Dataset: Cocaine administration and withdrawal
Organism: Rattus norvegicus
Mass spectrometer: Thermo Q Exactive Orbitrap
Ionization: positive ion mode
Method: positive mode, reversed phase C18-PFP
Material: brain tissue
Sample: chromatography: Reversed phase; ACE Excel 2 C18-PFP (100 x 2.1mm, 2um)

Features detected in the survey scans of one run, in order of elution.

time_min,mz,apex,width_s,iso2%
5.31,241.2,2.3e4,8,-
5.31,692.6,2.2e4,4,-
5.31,652.5,2.2e4,5,-
5.32,401.3,5.2e4,7,-
5.32,357.3,3.8e4,7,-
5.32,264.1,2.7e4,6,-
5.32,440.4,2.7e4,5,-
5.32,311.2,2.6e4,5,-
5.32,396.3,2.6e4,5,-
5.32,516.0,2.6e4,3,-
5.32,855.0,2.4e4,4,-
5.32,552.7,2.2e4,5,-
5.32,390.2,2.2e4,6,-
5.32,685.7,2.1e4,3,-
5.33,308.2,3.2e4,6,-
5.33,230.1,2.8e4,4,-
5.33,273.2,6.3e4,3,-
5.33,295.2,5.7e4,4,-
5.33,391.1,2.3e4,9,-
5.33,296.3,2.1e4,5,-
5.33,374.2,2.1e4,8,-
5.33,448.2,2.1e4,6,-
5.34,671.5,5.8e4,8,-
5.34,718.2,4.8e4,2,-
5.34,257.0,4.1e4,7,-
5.34,283.1,3.7e4,6,-
5.34,642.0,2.8e4,2,-
5.34,701.0,2.4e4,2,-
5.34,403.2,2.4e4,14,-
5.34,569.0,2.3e4,7,-
5.34,637.9,2.3e4,2,-
5.34,354.6,2.1e4,3,-
5.35,252.2,5.1e4,3,-
5.35,303.8,3.9e4,4,-
5.35,286.2,2.7e4,7,-
5.35,304.1,9.6e4,3,-
5.35,898.5,7.4e4,7,-
5.35,309.2,6.0e4,2,-
5.35,377.6,4.2e4,4,-
5.35,293.2,4.2e4,8,-
